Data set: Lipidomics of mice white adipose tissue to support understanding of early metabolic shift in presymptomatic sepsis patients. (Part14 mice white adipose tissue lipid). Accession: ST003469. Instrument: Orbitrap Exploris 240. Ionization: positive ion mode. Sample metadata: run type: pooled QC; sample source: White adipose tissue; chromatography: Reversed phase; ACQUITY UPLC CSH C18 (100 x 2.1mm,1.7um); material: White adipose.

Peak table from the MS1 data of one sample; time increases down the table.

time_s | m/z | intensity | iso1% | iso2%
33 | 221.170 | 3.8e6 | 26 | -
33 | 362.759 | 2.4e6 | 49 | -
33 | 241.215 | 1.9e6 | - | -
33 | 441.332 | 1.5e6 | 18 | -
33 | 235.185 | 1.5e6 | - | -
33 | 265.196 | 1.2e6 | - | -
33 | 315.204 | 9.4e5 | - | -
33 | 219.712 | 9.3e5 | - | -
33 | 529.385 | 6.4e5 | - | -
33 | 456.793 | 6.3e5 | - | -
34 | 768.537 | 3.4e6 | 50 | -
34 | 521.335 | 2.7e6 | 35 | -
34 | 256.850 | 1.5e6 | 77 | -
34 | 469.363 | 1.4e6 | 28 | -
34 | 239.248 | 1.1e6 | - | -
34 | 293.191 | 7.7e5 | - | -
34 | 740.464 | 6.8e5 | - | -
34 | 302.196 | 4.2e6 | 17 | -
34 | 346.222 | 3.1e6 | - | -
34 | 520.332 | 2.8e6 | - | -
34 | 476.306 | 2.7e6 | 23 | -
34 | 564.359 | 2.3e6 | - | -
34 | 608.385 | 2.1e6 | 33 | -
34 | 652.411 | 1.9e6 | 29 | -
34 | 246.206 | 1.5e6 | - | -
34 | 629.400 | 1.2e6 | 27 | -
34 | 696.438 | 1.1e6 | 42 | -
34 | 328.011 | 1.1e6 | - | -
34 | 329.013 | 1.0e6 | - | -
34 | 330.013 | 7.5e5 | - | -
35 | 432.280 | 2.4e6 | 28 | -
35 | 388.254 | 2.0e6 | - | -
35 | 239.149 | 1.6e6 | - | -
35 | 344.228 | 1.5e6 | - | -
35 | 283.175 | 1.3e6 | - | -
35 | 327.201 | 9.8e5 | - | -
38 | 241.093 | 4.8e6 | - | -
39 | 227.450 | 3.3e6 | - | -
39 | 367.269 | 2.7e6 | - | -
41 | 713.422 | 7.6e6 | - | -
42 | 344.206 | 2.0e6 | - | -
43 | 499.305 | 1.2e6 | - | -
43 | 613.352 | 8.1e6 | 39 | -
43 | 473.071 | 7.4e6 | 22 | -
43 | 267.001 | 6.1e6 | - | -
43 | 299.062 | 2.5e6 | - | -
45 | 867.372 | 8.2e6 | 59 | -
45 | 299.121 | 7.7e6 | - | -
45 | 851.398 | 6.2e6 | 58 | -
45 | 619.284 | 4.7e6 | - | -
45 | 219.095 | 3.9e6 | - | -
45 | 227.452 | 1.7e6 | - | -
45 | 441.209 | 1.4e6 | - | -
45 | 547.280 | 1.3e6 | - | -
45 | 447.257 | 9.8e5 | - | -
45 | 502.316 | 7.7e6 | 35 | -
45 | 516.332 | 5.1e6 | 37 | -
45 | 483.249 | 2.8e6 | - | -
45 | 277.107 | 2.1e6 | - | -
45 | 279.123 | 2.1e6 | - | -
45 | 640.894 | 1.0e6 | - | -
46 | 223.064 | 4.0e6 | - | -
46 | 473.264 | 2.6e6 | - | -
46 | 516.295 | 1.4e6 | - | -
46 | 472.290 | 1.3e6 | - | -
47 | 446.253 | 4.8e6 | - | -
47 | 736.354 | 2.5e6 | - | -
47 | 297.133 | 1.4e6 | - | -
47 | 724.965 | 1.3e6 | - | -
47 | 498.804 | 1.8e6 | - | -
48 | 228.268 | 1.2e6 | - | -
48 | 458.289 | 7.8e5 | - | -
48 | 540.363 | 7.7e5 | - | -
49 | 272.258 | 1.2e6 | - | -
49 | 996.601 | 1.2e6 | - | -
49 | 367.104 | 9.1e5 | - | -
49 | 390.219 | 3.9e6 | 28 | -
49 | 219.187 | 2.7e6 | - | -
49 | 429.227 | 1.1e6 | - | -
49 | 429.047 | 6.9e5 | - | -
49 | 359.029 | 6.7e5 | - | -
50 | 436.149 | 1.5e6 | 28 | -
50 | 301.285 | 1.4e6 | - | -
50 | 288.290 | 1.3e6 | 23 | -
50 | 214.253 | 1.1e6 | - | -
51 | 373.080 | 2.1e6 | 35 | 19
51 | 472.307 | 9.4e5 | - | -
51 | 283.030 | 6.7e5 | - | -
52 | 452.322 | 7.8e5 | 22 | 32
53 | 245.111 | 7.1e6 | 15 | 4
53 | 470.290 | 4.2e6 | 32 | -
53 | 567.364 | 1.6e6 | 33 | 10
53 | 414.227 | 1.2e6 | - | -
53 | 533.285 | 7.2e5 | 27 | -
53 | 304.300 | 7.0e5 | 22 | -
53 | 297.082 | 7.9e6 | - | -
53 | 299.062 | 5.6e6 | 20 | 12
53 | 225.043 | 3.8e6 | - | -
53 | 224.062 | 2.8e6 | 8 | -
53 | 225.060 | 2.4e6 | - | -
53 | 281.051 | 1.7e6 | - | -
53 | 298.082 | 1.5e6 | - | -
53 | 315.093 | 1.1e6 | - | -
53 | 337.075 | 1.0e6 | 25 | 14
53 | 299.078 | 1.0e6 | 18 | -
53 | 230.248 | 9.0e5 | 18 | -
53 | 399.045 | 8.8e5 | 28 | 14
53 | 248.059 | 7.8e5 | - | -
53 | 492.309 | 6.2e5 | 25 | -
54 | 506.267 | 5.0e6 | 28 | 28
54 | 433.178 | 3.7e6 | 24 | 29
54 | 640.393 | 9.9e5 | 37 | -
54 | 748.542 | 9.9e5 | 44 | 16
54 | 227.022 | 9.4e5 | - | -
54 | 450.204 | 7.8e5 | 18 | 41
55 | 266.150 | 3.5e6 | 12 | -
55 | 210.087 | 3.0e6 | 9 | -
55 | 704.515 | 1.4e6 | 39 | 8
55 | 660.489 | 1.6e6 | 35 | 10
56 | 616.463 | 1.8e6 | 33 | 8
56 | 572.437 | 2.0e6 | 33 | 7
57 | 528.410 | 2.1e6 | 32 | -
57 | 518.324 | 1.8e6 | 28 | 12
57 | 224.128 | 9.4e5 | - | -
57 | 465.110 | 6.3e5 | 41 | 21
58 | 484.384 | 2.0e6 | 25 | 5
58 | 323.219 | 1.4e6 | 17 | -
58 | 301.237 | 1.1e6 | 20 | -
58 | 806.583 | 6.4e5 | 45 | 15
59 | 440.358 | 1.8e6 | 27 | -
59 | 302.305 | 8.4e5 | 23 | -
60 | 447.099 | 1.7e6 | 35 | 24
60 | 762.557 | 1.1e6 | 41 | 12
60 | 503.114 | 6.5e5 | 24 | 10
60 | 568.340 | 4.3e6 | 34 | 6
60 | 429.089 | 1.6e6 | 36 | 24
60 | 718.531 | 1.5e6 | 46 | 9
60 | 372.311 | 9.4e5 | 23 | -
61 | 674.505 | 1.9e6 | 36 | 9
61 | 442.295 | 1.0e6 | 34 | -
61 | 325.236 | 7.3e5 | 18 | -
62 | 850.543 | 1.4e6 | 47 | 16
62 | 630.479 | 2.1e6 | 35 | 9
62 | 329.316 | 6.5e5 | - | -
63 | 544.340 | 7.5e6 | 28 | -
63 | 586.452 | 2.2e6 | 38 | -
63 | 510.168 | 1.7e6 | 38 | 28
63 | 526.293 | 1.7e6 | 31 | -
63 | 359.028 | 8.2e5 | - | -
63 | 355.203 | 7.3e5 | - | -
63 | 277.216 | 6.6e5 | - | -
64 | 357.049 | 2.3e6 | 29 | -
64 | 494.324 | 1.9e6 | 38 | -
64 | 355.284 | 9.4e5 | - | -
64 | 487.092 | 9.3e5 | - | -
64 | 428.068 | 3.5e6 | - | -
64 | 267.036 | 1.2e6 | - | -
64 | 415.108 | 7.1e5 | - | -
64 | 265.018 | 6.8e5 | - | -
65 | 248.059 | 8.2e6 | - | -
65 | 282.050 | 7.1e6 | - | -
65 | 207.032 | 6.3e6 | - | -
65 | 226.042 | 5.2e6 | - | -
65 | 283.047 | 4.2e6 | 18 | -
65 | 406.138 | 4.0e6 | 40 | 17
65 | 322.078 | 3.8e6 | 26 | -
65 | 227.040 | 3.3e6 | - | -
65 | 341.108 | 3.1e6 | 33 | 14
65 | 283.031 | 2.9e6 | 16 | 22
65 | 250.038 | 2.8e6 | - | -
65 | 203.086 | 2.3e6 | - | -
65 | 393.105 | 2.3e6 | - | -
65 | 542.426 | 2.2e6 | 46 | -
65 | 229.001 | 2.1e6 | - | -
65 | 301.077 | 2.0e6 | - | -
65 | 473.064 | 1.3e6 | - | -
65 | 209.011 | 1.2e6 | - | -
65 | 546.352 | 1.1e6 | - | -
65 | 375.096 | 1.1e6 | - | -
65 | 228.022 | 1.0e6 | - | -
65 | 209.102 | 9.9e5 | - | -
65 | 229.019 | 9.7e5 | - | -
65 | 250.056 | 8.5e5 | - | -
65 | 554.288 | 6.7e5 | - | -
65 | 227.448 | 6.6e5 | - | -
65 | 397.098 | 6.5e5 | - | -
66 | 498.400 | 2.4e6 | 31 | -
66 | 396.332 | 1.7e6 | - | -
66 | 448.185 | 1.3e6 | 48 | -
66 | 403.248 | 1.1e6 | - | -
66 | 249.059 | 1.0e6 | - | -
66 | 876.302 | 9.0e5 | - | -
66 | 420.154 | 7.9e5 | - | -
66 | 658.474 | 7.6e5 | - | -
66 | 455.101 | 7.3e5 | - | -
66 | 298.101 | 7.3e5 | - | -
66 | 875.091 | 7.1e5 | - | -
66 | 303.055 | 6.4e5 | - | -
66 | 427.068 | 8.5e6 | - | -
66 | 429.065 | 2.4e6 | 29 | -
66 | 502.293 | 1.9e6 | - | -
66 | 776.573 | 6.5e5 | - | -
67 | 454.374 | 2.2e6 | 33 | -
67 | 335.279 | 1.8e6 | - | -
67 | 620.359 | 1.6e6 | 37 | -
67 | 564.296 | 1.4e6 | - | -
67 | 352.306 | 8.2e5 | - | -
67 | 353.188 | 7.4e5 | - | -
67 | 570.421 | 6.7e5 | - | -
68 | 410.348 | 2.1e6 | - | -
68 | 424.342 | 1.3e6 | 40 | -
68 | 291.253 | 9.0e5 | - | -
68 | 478.293 | 7.0e5 | 29 | -
69 | 530.288 | 9.8e5 | 31 | -
69 | 688.521 | 8.0e5 | 38 | -
70 | 349.295 | 1.1e6 | 20 | -
70 | 644.495 | 7.4e5 | 40 | -
70 | 482.324 | 6.4e5 | 21 | -
71 | 400.415 | 2.0e6 | 31 | 6
72 | 600.468 | 8.3e5 | 42 | -
73 | 539.128 | 9.0e5 | 47 | 33
73 | 556.442 | 8.3e5 | 35 | 7
73 | 449.078 | 6.3e5 | 40 | 24
74 | 512.416 | 9.7e5 | 28 | -
75 | 282.279 | 5.5e6 | 21 | 2
75 | 300.290 | 3.4e6 | 21 | 3
75 | 521.118 | 2.5e6 | 47 | 30
75 | 584.187 | 1.3e6 | 57 | 38
75 | 561.111 | 6.7e5 | 54 | 33
75 | 556.155 | 1.0e6 | 49 | 36
75 | 468.389 | 8.7e5 | 24 | -
75 | 458.348 | 8.6e5 | 28 | -
77 | 414.321 | 1.1e6 | 26 | -
78 | 284.331 | 7.9e5 | 19 | -
78 | 424.363 | 6.7e5 | 26 | 98
78 | 417.336 | 6.1e5 | 26 | -
79 | 330.337 | 6.3e6 | 23 | 3
79 | 227.128 | 6.6e5 | - | -
79 | 370.295 | 1.9e6 | 21 | -
79 | 333.240 | 6.2e5 | 22 | -
80 | 400.342 | 4.6e6 | 25 | 3
80 | 293.248 | 2.6e6 | 23 | 3
80 | 548.386 | 6.9e5 | 38 | -
80 | 298.347 | 6.7e5 | 24 | -
81 | 539.128 | 8.4e5 | - | -
81 | 331.224 | 6.5e5 | 23 | -
81 | 482.136 | 2.7e6 | 39 | 28
81 | 447.099 | 2.7e6 | 38 | 20
81 | 600.468 | 6.7e5 | - | -
82 | 302.305 | 4.7e6 | 18 | 3
83 | 309.242 | 3.1e6 | 22 | -
83 | 277.216 | 1.3e6 | 22 | -
83 | 357.049 | 9.1e5 | - | -
83 | 466.105 | 3.2e6 | 36 | 27
83 | 494.136 | 2.3e6 | 40 | -
83 | 471.060 | 2.2e6 | - | -
83 | 415.037 | 2.1e6 | 33 | -
83 | 556.442 | 8.0e5 | - | -
84 | 426.358 | 2.4e6 | - | -
85 | 494.173 | 4.7e6 | - | -
85 | 228.022 | 2.4e6 | - | -
85 | 209.102 | 1.8e6 | - | -
85 | 250.056 | 1.3e6 | - | -
86 | 283.048 | 7.7e6 | - | -
86 | 322.078 | 7.4e6 | 20 | -
86 | 283.030 | 5.5e6 | - | -
86 | 229.001 | 5.5e6 | - | -
86 | 503.084 | 5.5e6 | 45 | -
86 | 227.040 | 5.3e6 | - | -
86 | 250.038 | 4.3e6 | - | -
86 | 241.074 | 3.6e6 | - | -
86 | 267.000 | 3.1e6 | - | -
86 | 227.451 | 2.2e6 | - | -
86 | 268.978 | 1.9e6 | - | -
86 | 488.110 | 1.5e6 | - | -
87 | 531.274 | 8.3e6 | 44 | -
87 | 375.095 | 6.3e6 | - | -
87 | 341.109 | 5.8e6 | 25 | -
87 | 462.147 | 3.4e6 | - | -
87 | 548.301 | 3.3e6 | - | -
87 | 285.009 | 3.3e6 | - | -
87 | 209.012 | 2.8e6 | - | -
87 | 359.028 | 2.4e6 | - | -
87 | 227.057 | 2.0e6 | - | -
87 | 252.017 | 1.3e6 | - | -
87 | 623.063 | 1.3e6 | - | -
87 | 468.390 | 1.2e6 | - | -
87 | 256.300 | 3.1e6 | - | -
88 | 502.087 | 6.6e6 | - | -
89 | 249.058 | 1.5e6 | - | -
91 | 480.309 | 9.2e5 | - | -
92 | 505.087 | 6.8e6 | 41 | 27
92 | 568.155 | 3.6e6 | 45 | 32
92 | 311.258 | 8.9e5 | - | -
92 | 363.311 | 8.4e5 | - | -
92 | 432.069 | 7.4e5 | - | -
92 | 561.053 | 1.3e6 | 46 | 49
92 | 545.079 | 1.1e6 | 49 | 33
92 | 480.345 | 9.3e5 | - | -
92 | 239.103 | 7.9e5 | - | -
92 | 582.171 | 7.5e5 | 43 | -
93 | 412.378 | 1.3e6 | 34 | -
94 | 373.081 | 5.7e6 | 28 | 15
94 | 558.134 | 2.5e6 | 50 | 27
94 | 319.284 | 7.7e5 | 18 | -
95 | 710.395 | 6.2e6 | 41 | 9
95 | 637.305 | 2.5e6 | 33 | 6
96 | 682.363 | 2.2e6 | 41 | 10
96 | 696.379 | 6.7e5 | 36 | -
97 | 224.128 | 9.6e5 | 15 | -
98 | 438.298 | 1.0e6 | 20 | -
100 | 595.137 | 2.5e6 | 54 | 39
100 | 613.147 | 1.7e6 | 55 | 42
101 | 481.314 | 1.1e6 | 26 | -
101 | 532.421 | 9.4e5 | 35 | -
101 | 441.321 | 8.9e5 | 29 | -
101 | 381.300 | 6.2e5 | 27 | -
102 | 504.390 | 8.8e5 | 28 | 9
102 | 476.358 | 6.3e5 | 27 | -
104 | 568.155 | 2.8e6 | 48 | 32
104 | 221.111 | 2.7e6 | 16 | -
104 | 415.212 | 1.4e6 | 27 | -
104 | 488.301 | 1.2e6 | 30 | -
104 | 540.124 | 7.7e6 | 48 | 31
104 | 429.089 | 2.2e6 | 38 | 23
104 | 561.053 | 1.1e6 | 47 | 44
104 | 582.171 | 8.3e5 | 49 | -
104 | 545.079 | 6.7e5 | 40 | 30
106 | 462.313 | 9.2e5 | 33 | -
107 | 355.070 | 5.6e6 | 30 | 17
107 | 613.147 | 1.6e6 | - | -
107 | 448.118 | 7.4e5 | - | -
108 | 464.410 | 1.4e6 | 36 | 6
110 | 373.080 | 2.4e6 | 32 | 20
111 | 521.118 | 5.7e6 | 47 | 28
111 | 382.368 | 3.5e6 | 27 | 4
111 | 556.155 | 2.4e6 | 47 | 27
111 | 503.107 | 6.8e5 | 40 | -
111 | 300.290 | 2.0e6 | 22 | -
111 | 584.188 | 1.9e6 | 53 | 33
112 | 686.237 | 1.0e6 | 61 | 42
112 | 561.110 | 9.0e5 | 55 | 38
112 | 598.203 | 7.4e5 | 51 | 38
113 | 630.174 | 3.4e6 | 61 | 42
113 | 540.124 | 8.0e6 | 47 | 34
113 | 505.087 | 6.7e6 | 47 | 30
113 | 428.373 | 4.5e6 | 27 | 3
113 | 658.206 | 1.5e6 | 53 | -
113 | 582.171 | 1.5e6 | 54 | 18
114 | 568.155 | 7.2e6 | 47 | 34
116 | 427.303 | 6.8e5 | 24 | -
117 | 387.311 | 7.2e5 | 29 | -
119 | 561.054 | 1.1e6 | - | -
119 | 326.305 | 8.0e5 | - | -
120 | 298.347 | 5.1e6 | - | -
121 | 568.191 | 5.2e6 | - | -
121 | 207.033 | 3.2e6 | - | -
121 | 300.061 | 7.4e6 | - | -
121 | 248.059 | 7.0e6 | - | -
121 | 536.165 | 4.3e6 | - | -
121 | 578.104 | 3.7e6 | - | -
121 | 226.042 | 3.4e6 | - | -
121 | 250.038 | 3.1e6 | - | -
121 | 227.040 | 2.9e6 | - | -
121 | 430.090 | 2.3e6 | - | -
121 | 283.030 | 2.2e6 | - | -
122 | 268.978 | 6.7e6 | - | -
122 | 301.059 | 5.2e6 | - | -
122 | 580.192 | 3.9e6 | - | -
122 | 505.105 | 3.7e6 | - | -
122 | 341.055 | 3.3e6 | - | -
122 | 229.001 | 2.8e6 | - | -
122 | 581.189 | 2.7e6 | - | -
122 | 209.011 | 2.1e6 | - | -
123 | 225.061 | 8.0e6 | - | -
123 | 267.000 | 5.3e6 | - | -
123 | 227.449 | 2.6e6 | - | -
123 | 482.324 | 2.5e6 | - | -
123 | 429.089 | 4.1e6 | - | -
123 | 504.109 | 3.2e6 | - | -
124 | 577.104 | 7.6e6 | - | -
124 | 518.368 | 3.6e6 | - | -
125 | 586.204 | 5.3e6 | - | -
125 | 569.192 | 2.7e6 | - | -
126 | 597.116 | 5.9e6 | 53 | 35
126 | 540.123 | 4.4e6 | 40 | -
126 | 545.079 | 6.4e5 | - | -
127 | 523.097 | 4.9e6 | 52 | 37
127 | 480.157 | 2.2e6 | 33 | 33
127 | 617.142 | 1.4e6 | - | -
127 | 270.315 | 1.0e6 | - | -
127 | 568.155 | 7.6e5 | - | -
128 | 528.426 | 1.7e6 | - | -
128 | 472.363 | 1.2e6 | - | -
128 | 477.319 | 8.7e5 | 42 | -
128 | 500.395 | 7.0e5 | - | -
129 | 238.099 | 2.6e6 | 20 | -
129 | 201.112 | 8.9e5 | - | -
130 | 579.105 | 2.3e6 | 53 | 30
130 | 690.141 | 2.2e6 | 57 | 60
